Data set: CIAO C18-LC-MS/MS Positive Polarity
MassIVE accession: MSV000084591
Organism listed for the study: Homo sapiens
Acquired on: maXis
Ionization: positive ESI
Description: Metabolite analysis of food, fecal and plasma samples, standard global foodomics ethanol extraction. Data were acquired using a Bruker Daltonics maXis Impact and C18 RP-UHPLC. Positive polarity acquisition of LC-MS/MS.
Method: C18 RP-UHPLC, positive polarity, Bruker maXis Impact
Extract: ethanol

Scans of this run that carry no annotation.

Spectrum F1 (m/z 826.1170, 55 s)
- mz[623.0282]=0.146
- mz[622.0293]=1.000
- mz[205.0963]=0.154
- mz[188.0704]=0.325

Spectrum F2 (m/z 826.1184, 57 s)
- mz[623.0314]=0.167
- mz[622.0287]=1.000
- mz[205.0976]=0.148
- mz[189.0749]=0.049
- mz[188.0701]=0.380
- mz[146.0593]=0.040

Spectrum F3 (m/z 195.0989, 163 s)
- mz[137.0985]=0.057
- mz[135.0436]=1.000
- mz[123.0818]=0.087
- mz[122.9677]=0.066
- mz[119.0871]=0.056
- mz[109.0550]=0.055
- mz[108.0523]=0.081
- mz[107.0489]=0.633
- mz[105.0429]=0.065
- mz[91.0549]=0.088

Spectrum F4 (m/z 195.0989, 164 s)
- mz[139.0067]=0.104
- mz[136.0518]=0.050
- mz[135.0442]=1.000
- mz[123.0795]=0.070
- mz[107.0834]=0.052
- mz[107.0491]=0.667

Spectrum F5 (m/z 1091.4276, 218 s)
- mz[1074.4155]=0.148
- mz[870.3290]=0.147
- mz[869.3318]=0.309
- mz[852.3018]=0.188
- mz[741.2840]=0.326
- mz[740.2833]=1.000
- mz[611.2417]=0.343
- mz[594.2137]=0.173
- mz[497.1987]=0.388
- mz[382.1723]=0.230

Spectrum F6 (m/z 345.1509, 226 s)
- mz[343.1675]=0.587
- mz[239.1277]=0.639
- mz[217.0242]=1.000
- mz[211.0934]=0.634
- mz[197.0824]=0.918
- mz[147.0788]=0.482
- mz[139.0044]=0.517
- mz[137.0964]=0.547
- mz[109.0660]=0.971
- mz[97.0662]=0.477

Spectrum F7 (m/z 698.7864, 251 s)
- mz[497.1988]=0.147
- mz[382.1722]=0.120
- mz[337.1501]=0.088
- mz[240.1344]=0.136
- mz[235.1075]=0.133
- mz[230.0770]=0.096
- mz[207.1125]=0.102
- mz[177.0872]=0.664
- mz[121.0839]=0.104
- mz[120.0807]=1.000

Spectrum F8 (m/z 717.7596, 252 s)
- mz[717.7552]=0.989
- mz[709.2534]=0.217
- mz[682.7417]=0.169
- mz[682.2399]=0.219
- mz[527.1765]=0.249
- mz[469.6629]=0.250
- mz[434.1466]=0.152
- mz[240.1357]=0.163
- mz[177.0871]=0.204
- mz[120.0807]=1.000

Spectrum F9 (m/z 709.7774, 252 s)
- mz[550.2296]=0.086
- mz[403.1921]=0.087
- mz[329.1569]=0.084
- mz[240.1354]=0.110
- mz[235.1078]=0.231
- mz[207.1139]=0.102
- mz[177.0854]=0.406
- mz[123.0410]=0.102
- mz[120.0804]=1.000
- mz[103.0538]=0.125

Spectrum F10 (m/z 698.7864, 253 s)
- mz[497.1984]=0.145
- mz[337.1509]=0.111
- mz[268.1272]=0.099
- mz[240.1355]=0.168
- mz[235.1074]=0.175
- mz[207.1120]=0.107
- mz[177.0871]=0.629
- mz[159.0755]=0.110
- mz[121.0847]=0.120
- mz[120.0808]=1.000

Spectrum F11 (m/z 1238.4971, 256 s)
- mz[1074.4209]=0.319
- mz[1073.4229]=0.407
- mz[926.3475]=0.528
- mz[909.3235]=0.311
- mz[869.3290]=0.581
- mz[741.2885]=0.573
- mz[740.2827]=1.000
- mz[611.2462]=0.584
- mz[497.1996]=0.317
- mz[382.1707]=0.267

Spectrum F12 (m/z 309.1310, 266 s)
- mz[245.1019]=0.106
- mz[218.0245]=0.116
- mz[156.0765]=1.000
- mz[156.0114]=0.361
- mz[154.0606]=0.093
- mz[141.0511]=0.075
- mz[123.0795]=0.070
- mz[108.0444]=0.334
- mz[92.0499]=0.232
- mz[85.0297]=0.099

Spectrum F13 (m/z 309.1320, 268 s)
- mz[307.1480]=0.092
- mz[251.1244]=0.115
- mz[245.1036]=0.131
- mz[156.0774]=1.000
- mz[156.0115]=0.288
- mz[154.0626]=0.138
- mz[137.0585]=0.091
- mz[108.0452]=0.196
- mz[92.0500]=0.165
- mz[85.0284]=0.128

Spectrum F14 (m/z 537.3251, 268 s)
- mz[537.3238]=1.000
- mz[535.3104]=0.150
- mz[295.1521]=0.057
- mz[295.1084]=0.057
- mz[267.1196]=0.160
- mz[263.1258]=0.047
- mz[209.0747]=0.052
- mz[181.0824]=0.065
- mz[139.0770]=0.054
- mz[123.0431]=0.088

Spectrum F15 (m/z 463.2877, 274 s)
- mz[463.2874]=1.000
- mz[461.2741]=0.128
- mz[461.2310]=0.032
- mz[277.1115]=0.035
- mz[251.1220]=0.048
- mz[237.1442]=0.040
- mz[197.0765]=0.043
- mz[181.0866]=0.050
- mz[179.0708]=0.043
- mz[139.0746]=0.035

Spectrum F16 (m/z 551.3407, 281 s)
- mz[551.3398]=1.000
- mz[549.3270]=0.109
- mz[325.1622]=0.031
- mz[295.1545]=0.034
- mz[295.1160]=0.032
- mz[255.1207]=0.036
- mz[237.1069]=0.027
- mz[197.0785]=0.031
- mz[137.0564]=0.046
- mz[123.0411]=0.040

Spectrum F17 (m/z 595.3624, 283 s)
- mz[595.3682]=1.000
- mz[593.3535]=0.061
- mz[470.2683]=0.081
- mz[345.1785]=0.032
- mz[323.1468]=0.042
- mz[309.1333]=0.033
- mz[283.1166]=0.033
- mz[267.1185]=0.047
- mz[209.0812]=0.054
- mz[137.0574]=0.031

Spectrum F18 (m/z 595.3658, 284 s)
- mz[595.3676]=1.000
- mz[593.3481]=0.108
- mz[470.2703]=0.029
- mz[345.1820]=0.035
- mz[323.1486]=0.033
- mz[307.1537]=0.033
- mz[295.1191]=0.038
- mz[209.0759]=0.046
- mz[197.0792]=0.041
- mz[123.0408]=0.037

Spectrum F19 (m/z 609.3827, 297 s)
- mz[609.3826]=1.000
- mz[309.1313]=0.032
- mz[295.1183]=0.031
- mz[293.1399]=0.034
- mz[283.1116]=0.037
- mz[255.1153]=0.036
- mz[211.0938]=0.045
- mz[207.1016]=0.036
- mz[197.0801]=0.034
- mz[137.0578]=0.034

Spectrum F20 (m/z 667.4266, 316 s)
- mz[667.4266]=1.000
- mz[323.1466]=0.056
- mz[209.0759]=0.072
- mz[197.0786]=0.071
- mz[195.0991]=0.054
- mz[181.0826]=0.106
- mz[137.0569]=0.066
- mz[123.0791]=0.068
- mz[123.0435]=0.070
- mz[99.0449]=0.053

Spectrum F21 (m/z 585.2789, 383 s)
- mz[558.0184]=0.077
- mz[300.1432]=0.231
- mz[299.1407]=1.000
- mz[267.1195]=0.110
- mz[255.1227]=0.095
- mz[209.0793]=0.128
- mz[197.0791]=0.116
- mz[137.0584]=0.089
- mz[123.0805]=0.130
- mz[123.0423]=0.184

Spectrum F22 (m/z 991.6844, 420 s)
- mz[991.6828]=0.179
- mz[498.3512]=0.044
- mz[497.3490]=0.252
- mz[496.3453]=1.000
- mz[478.3347]=0.046
- mz[184.0753]=0.188
- mz[104.1080]=0.109

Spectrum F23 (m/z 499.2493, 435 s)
- mz[267.1191]=0.227
- mz[255.1167]=0.216
- mz[237.1092]=0.245
- mz[223.0938]=0.238
- mz[197.0796]=0.225
- mz[195.0979]=0.222
- mz[184.0728]=1.000
- mz[181.0836]=0.417
- mz[123.0402]=0.317
- mz[104.1079]=0.301

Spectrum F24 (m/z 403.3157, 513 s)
- mz[403.3167]=1.000
- mz[255.1207]=0.251
- mz[197.0785]=0.276
- mz[184.0709]=0.122
- mz[123.0799]=0.177
- mz[123.0397]=0.180
- mz[121.1000]=0.115
- mz[109.0653]=0.114
- mz[99.0430]=0.117
- mz[97.0648]=0.128

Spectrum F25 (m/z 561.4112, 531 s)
- mz[561.4113]=1.000
- mz[559.4287]=0.448
- mz[329.1559]=0.141
- mz[255.1202]=0.221
- mz[253.1364]=0.151
- mz[197.0760]=0.158
- mz[195.0985]=0.125
- mz[181.0832]=0.201
- mz[123.0801]=0.233
- mz[123.0409]=0.249

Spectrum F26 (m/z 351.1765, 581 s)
- mz[349.1904]=0.077
- mz[349.1620]=0.084
- mz[293.1363]=0.084
- mz[265.2728]=0.120
- mz[264.2673]=0.702
- mz[237.1100]=0.062
- mz[185.0769]=0.071
- mz[184.0729]=1.000
- mz[124.9992]=0.232
- mz[86.0955]=0.084

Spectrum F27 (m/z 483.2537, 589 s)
- mz[483.2534]=0.410
- mz[351.1780]=0.347
- mz[255.1203]=0.453
- mz[237.1096]=0.667
- mz[209.0766]=0.324
- mz[195.0985]=0.504
- mz[181.0826]=0.494
- mz[137.0553]=0.414
- mz[123.0798]=0.533
- mz[123.0415]=1.000

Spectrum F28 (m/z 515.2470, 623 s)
- mz[267.1194]=0.406
- mz[255.1195]=0.666
- mz[209.0772]=0.522
- mz[197.0776]=0.440
- mz[195.0989]=0.585
- mz[183.0622]=0.449
- mz[181.0819]=0.745
- mz[137.0582]=0.453
- mz[123.0807]=0.790
- mz[123.0416]=1.000

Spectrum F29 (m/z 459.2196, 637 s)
- mz[269.1339]=0.359
- mz[255.1199]=0.837
- mz[197.0779]=0.386
- mz[183.0625]=0.570
- mz[181.0844]=0.657
- mz[137.0573]=0.620
- mz[123.0805]=0.782
- mz[123.0412]=1.000
- mz[113.0595]=0.307
- mz[97.0646]=0.365

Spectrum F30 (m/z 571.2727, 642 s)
- mz[329.1563]=0.886
- mz[313.1618]=0.360
- mz[311.1453]=0.356
- mz[255.1189]=0.736
- mz[197.0783]=0.437
- mz[195.1005]=0.414
- mz[181.0821]=0.826
- mz[137.0569]=0.503
- mz[123.0803]=0.426
- mz[123.0412]=1.000

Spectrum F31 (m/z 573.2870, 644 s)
- mz[329.1566]=1.000
- mz[313.1609]=0.343
- mz[255.1194]=0.425
- mz[197.0768]=0.393
- mz[195.0984]=0.366
- mz[183.0626]=0.335
- mz[181.0819]=0.851
- mz[137.0568]=0.753
- mz[123.0815]=0.593
- mz[123.0413]=0.698

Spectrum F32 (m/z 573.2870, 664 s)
- mz[571.5042]=0.690
- mz[329.1554]=1.000
- mz[255.1184]=0.310
- mz[197.0769]=0.507
- mz[195.0994]=0.482
- mz[181.0835]=0.490
- mz[137.0572]=0.383
- mz[124.0857]=0.391
- mz[123.0798]=0.512
- mz[123.0416]=0.486

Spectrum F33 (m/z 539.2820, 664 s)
- mz[299.3064]=0.234
- mz[295.1503]=0.283
- mz[295.1158]=0.219
- mz[282.2784]=1.000
- mz[237.1083]=0.235
- mz[181.0819]=0.309
- mz[177.0883]=0.217
- mz[124.0869]=0.370
- mz[123.0804]=0.422
- mz[123.0422]=0.376

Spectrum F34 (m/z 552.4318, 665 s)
- mz[550.6264]=1.000
- mz[460.3706]=0.327
- mz[173.1312]=0.305
- mz[145.0988]=0.304
- mz[133.1009]=0.357
- mz[124.0859]=0.328
- mz[123.0798]=0.375
- mz[123.0417]=0.354
- mz[119.0859]=0.333
- mz[109.1010]=0.360

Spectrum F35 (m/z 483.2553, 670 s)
- mz[483.2553]=0.223
- mz[255.1191]=0.251
- mz[237.1091]=0.314
- mz[223.0928]=0.271
- mz[181.0818]=0.262
- mz[177.0883]=0.225
- mz[124.0861]=1.000
- mz[123.0797]=0.426
- mz[123.0420]=0.529
- mz[97.0657]=0.222

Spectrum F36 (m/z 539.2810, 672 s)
- mz[282.2791]=1.000
- mz[265.2692]=0.190
- mz[264.2679]=0.857
- mz[237.1081]=0.200
- mz[235.1311]=0.180
- mz[193.0830]=0.226
- mz[137.0959]=0.177
- mz[124.0862]=0.590
- mz[123.0805]=0.376
- mz[123.0410]=0.378

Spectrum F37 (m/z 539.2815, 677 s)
- mz[283.2809]=0.287
- mz[282.2791]=1.000
- mz[237.1107]=0.337
- mz[195.0980]=0.217
- mz[193.0826]=0.200
- mz[181.0829]=0.345
- mz[177.0870]=0.194
- mz[124.0864]=0.599
- mz[123.0794]=0.391
- mz[123.0409]=0.492

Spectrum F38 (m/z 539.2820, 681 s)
- mz[295.1505]=0.210
- mz[282.2803]=1.000
- mz[237.1104]=0.240
- mz[195.0989]=0.232
- mz[181.0828]=0.310
- mz[137.0961]=0.220
- mz[137.0568]=0.302
- mz[124.0867]=0.528
- mz[123.0807]=0.343
- mz[123.0424]=0.349

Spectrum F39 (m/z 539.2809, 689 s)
- mz[295.1497]=0.255
- mz[282.2783]=1.000
- mz[251.1238]=0.228
- mz[237.1089]=0.374
- mz[223.0935]=0.221
- mz[209.0789]=0.230
- mz[195.0980]=0.291
- mz[124.0864]=0.405
- mz[123.0803]=0.248
- mz[123.0420]=0.397

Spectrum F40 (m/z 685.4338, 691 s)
- mz[685.4340]=1.000
- mz[387.1949]=0.033
- mz[341.1577]=0.031
- mz[329.1554]=0.074
- mz[255.1198]=0.049
- mz[209.0764]=0.035
- mz[195.0988]=0.041
- mz[137.0574]=0.055
- mz[123.0789]=0.030
- mz[123.0407]=0.054

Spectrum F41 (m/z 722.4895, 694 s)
- mz[685.4338]=0.376
- mz[664.4544]=0.211
- mz[663.4513]=0.564
- mz[608.3919]=0.358
- mz[607.3906]=0.837
- mz[552.3328]=0.410
- mz[551.3273]=0.972
- mz[496.2671]=0.355
- mz[495.2660]=1.000
- mz[439.2036]=0.225

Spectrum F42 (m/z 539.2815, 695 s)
- mz[282.2779]=1.000
- mz[255.1183]=0.234
- mz[237.1116]=0.283
- mz[223.0928]=0.268
- mz[221.1148]=0.226
- mz[195.0990]=0.204
- mz[181.0821]=0.336
- mz[124.0871]=0.564
- mz[123.0805]=0.340
- mz[123.0421]=0.296

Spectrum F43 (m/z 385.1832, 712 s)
- mz[255.1196]=1.000
- mz[223.0957]=0.193
- mz[195.0983]=0.161
- mz[183.0627]=0.741
- mz[181.0842]=0.321
- mz[137.0573]=0.213
- mz[124.0878]=0.192
- mz[123.0792]=0.321
- mz[123.0411]=0.544
- mz[121.0617]=0.230

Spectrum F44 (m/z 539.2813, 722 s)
- mz[299.3068]=0.160
- mz[295.1521]=0.103
- mz[293.1381]=0.098
- mz[283.2816]=0.171
- mz[282.2786]=1.000
- mz[281.2946]=0.099
- mz[237.1089]=0.132
- mz[181.0827]=0.138
- mz[124.0861]=0.108
- mz[123.0417]=0.179

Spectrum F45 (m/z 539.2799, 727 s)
- mz[295.1522]=0.329
- mz[293.1349]=0.221
- mz[282.2788]=1.000
- mz[281.2975]=0.214
- mz[237.1089]=0.322
- mz[223.0932]=0.271
- mz[209.0781]=0.218
- mz[181.0824]=0.361
- mz[137.0577]=0.231
- mz[123.0413]=0.325

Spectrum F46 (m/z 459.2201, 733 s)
- mz[459.2206]=0.237
- mz[329.1554]=0.256
- mz[269.1339]=0.356
- mz[255.1205]=1.000
- mz[197.0762]=0.326
- mz[195.0994]=0.326
- mz[183.0605]=0.411
- mz[181.0814]=0.522
- mz[137.0581]=0.419
- mz[123.0408]=0.982

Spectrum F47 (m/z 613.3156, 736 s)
- mz[341.1585]=0.505
- mz[329.1559]=1.000
- mz[311.1440]=0.503
- mz[255.1186]=0.645
- mz[253.1024]=0.444
- mz[237.1087]=0.641
- mz[197.0757]=0.490
- mz[193.0823]=0.497
- mz[181.0828]=0.658
- mz[123.0414]=0.737

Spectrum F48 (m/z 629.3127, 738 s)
- mz[329.1555]=1.000
- mz[325.1610]=0.391
- mz[313.1613]=0.405
- mz[255.1197]=0.590
- mz[197.0775]=0.561
- mz[195.0995]=0.349
- mz[193.0829]=0.334
- mz[181.0826]=0.432
- mz[137.0564]=0.472
- mz[123.0408]=0.752

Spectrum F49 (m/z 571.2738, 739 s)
- mz[329.1554]=1.000
- mz[313.1617]=0.549
- mz[267.1205]=0.451
- mz[255.1179]=0.654
- mz[237.1093]=0.481
- mz[209.0790]=0.660
- mz[197.0782]=0.545
- mz[181.0834]=0.691
- mz[137.0574]=0.517
- mz[123.0417]=0.783

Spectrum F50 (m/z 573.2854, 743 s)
- mz[329.1565]=1.000
- mz[313.1613]=0.293
- mz[255.1201]=0.638
- mz[237.1107]=0.335
- mz[209.0774]=0.420
- mz[197.0769]=0.485
- mz[195.0984]=0.582
- mz[181.0839]=0.674
- mz[137.0568]=0.434
- mz[123.0413]=0.839

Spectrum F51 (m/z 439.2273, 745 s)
- mz[439.2263]=0.450
- mz[437.2150]=0.570
- mz[255.1183]=0.338
- mz[251.1233]=0.383
- mz[237.1107]=0.584
- mz[209.0781]=0.687
- mz[193.0854]=0.454
- mz[181.0821]=0.411
- mz[123.0416]=1.000
- mz[121.0621]=0.433

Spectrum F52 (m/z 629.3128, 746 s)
- mz[341.1545]=0.375
- mz[329.1578]=1.000
- mz[313.1612]=0.366
- mz[255.1197]=0.424
- mz[237.1099]=0.318
- mz[209.0783]=0.333
- mz[197.0782]=0.589
- mz[181.0826]=0.542
- mz[137.0578]=0.323
- mz[123.0414]=0.630

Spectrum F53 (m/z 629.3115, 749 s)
- mz[329.1558]=1.000
- mz[323.1453]=0.283
- mz[313.1632]=0.337
- mz[255.1194]=0.423
- mz[209.0781]=0.277
- mz[197.0786]=0.446
- mz[195.0989]=0.321
- mz[181.0824]=0.372
- mz[137.0570]=0.373
- mz[123.0408]=0.569

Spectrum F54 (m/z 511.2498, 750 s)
- mz[267.1207]=0.560
- mz[265.1025]=0.376
- mz[237.1111]=0.539
- mz[223.0934]=0.433
- mz[209.0787]=0.722
- mz[195.1005]=0.339
- mz[181.0824]=0.741
- mz[179.1033]=0.339
- mz[137.0583]=0.484
- mz[123.0416]=1.000

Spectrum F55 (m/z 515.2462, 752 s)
- mz[267.1201]=0.383
- mz[255.1190]=0.353
- mz[237.1095]=0.363
- mz[223.0951]=0.333
- mz[209.0788]=0.385
- mz[197.0779]=0.496
- mz[195.0977]=0.324
- mz[181.0835]=0.560
- mz[137.0572]=0.384
- mz[123.0412]=1.000

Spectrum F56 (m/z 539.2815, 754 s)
- mz[539.2807]=0.475
- mz[295.1515]=0.663
- mz[282.2769]=0.452
- mz[255.1196]=0.417
- mz[237.1092]=0.520
- mz[223.0929]=0.540
- mz[209.0790]=0.617
- mz[193.0833]=0.565
- mz[181.0820]=0.848
- mz[123.0411]=1.000

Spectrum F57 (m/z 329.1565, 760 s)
- mz[329.1576]=0.382
- mz[255.1192]=1.000
- mz[197.0790]=0.538
- mz[183.0625]=0.718
- mz[181.0818]=0.218
- mz[165.0530]=0.141
- mz[138.0647]=0.206
- mz[137.0562]=0.135
- mz[123.0408]=0.619
- mz[121.0625]=0.207

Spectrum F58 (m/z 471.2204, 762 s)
- mz[281.1344]=0.448
- mz[267.1203]=0.505
- mz[255.1170]=0.443
- mz[223.0947]=0.549
- mz[209.0780]=1.000
- mz[193.0815]=0.365
- mz[181.0839]=0.509
- mz[179.1051]=0.349
- mz[137.0560]=0.385
- mz[123.0411]=0.912

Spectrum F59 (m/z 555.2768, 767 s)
- mz[295.1511]=0.424
- mz[255.1197]=0.490
- mz[237.1107]=0.524
- mz[209.0779]=0.401
- mz[197.0785]=0.350
- mz[195.0982]=0.480
- mz[193.0833]=0.332
- mz[181.0844]=0.825
- mz[137.0562]=0.406
- mz[123.0409]=1.000

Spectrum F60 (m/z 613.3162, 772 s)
- mz[329.1575]=1.000
- mz[313.1603]=0.443
- mz[295.1519]=0.572
- mz[255.1205]=0.596
- mz[209.0779]=0.702
- mz[197.0777]=0.551
- mz[183.0626]=0.426
- mz[181.0837]=0.549
- mz[137.0575]=0.508
- mz[123.0417]=0.782

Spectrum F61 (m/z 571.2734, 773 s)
- mz[329.1566]=0.739
- mz[255.1208]=0.327
- mz[237.1095]=0.453
- mz[209.0759]=0.438
- mz[197.0783]=0.587
- mz[195.0992]=0.403
- mz[193.0837]=0.371
- mz[181.0819]=0.762
- mz[137.0570]=0.395
- mz[123.0413]=1.000

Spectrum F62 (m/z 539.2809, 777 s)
- mz[295.1526]=0.341
- mz[295.1127]=0.339
- mz[255.1204]=0.347
- mz[237.1093]=0.410
- mz[235.1302]=0.323
- mz[223.0934]=0.317
- mz[209.0791]=0.386
- mz[181.0832]=0.582
- mz[137.0567]=0.350
- mz[123.0417]=1.000

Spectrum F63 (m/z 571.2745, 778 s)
- mz[329.1552]=0.963
- mz[313.1625]=0.514
- mz[311.1467]=0.428
- mz[255.1190]=0.543
- mz[209.0779]=0.683
- mz[197.0773]=0.778
- mz[195.1000]=0.551
- mz[181.0834]=0.507
- mz[137.0582]=0.529
- mz[123.0415]=1.000

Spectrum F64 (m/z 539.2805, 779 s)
- mz[539.2788]=0.447
- mz[295.1508]=0.520
- mz[251.1245]=0.412
- mz[237.1095]=0.751
- mz[209.0778]=0.610
- mz[195.0989]=0.434
- mz[193.0842]=0.431
- mz[181.0833]=0.643
- mz[177.0882]=0.470
- mz[123.0413]=1.000

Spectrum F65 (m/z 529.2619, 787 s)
- mz[527.2817]=0.411
- mz[281.1336]=0.335
- mz[267.1206]=0.469
- mz[255.1197]=0.529
- mz[209.0784]=0.778
- mz[197.0789]=0.577
- mz[195.0984]=0.377
- mz[181.0836]=0.650
- mz[137.0577]=0.414
- mz[123.0418]=1.000

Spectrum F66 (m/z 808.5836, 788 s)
- mz[808.5826]=0.220
- mz[806.5686]=0.080
- mz[750.5134]=0.053
- mz[749.5099]=0.101
- mz[626.5211]=0.057
- mz[625.5172]=0.124
- mz[603.5346]=0.051
- mz[185.0774]=0.054
- mz[184.0733]=1.000
- mz[146.9818]=0.202

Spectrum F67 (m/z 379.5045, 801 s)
- mz[321.1314]=0.114
- mz[247.9351]=0.075
- mz[227.9223]=0.102
- mz[189.9818]=0.087
- mz[172.9891]=0.232
- mz[133.9692]=0.167
- mz[123.0801]=0.112
- mz[115.9594]=1.000
- mz[95.0851]=0.106
- mz[74.9338]=0.073
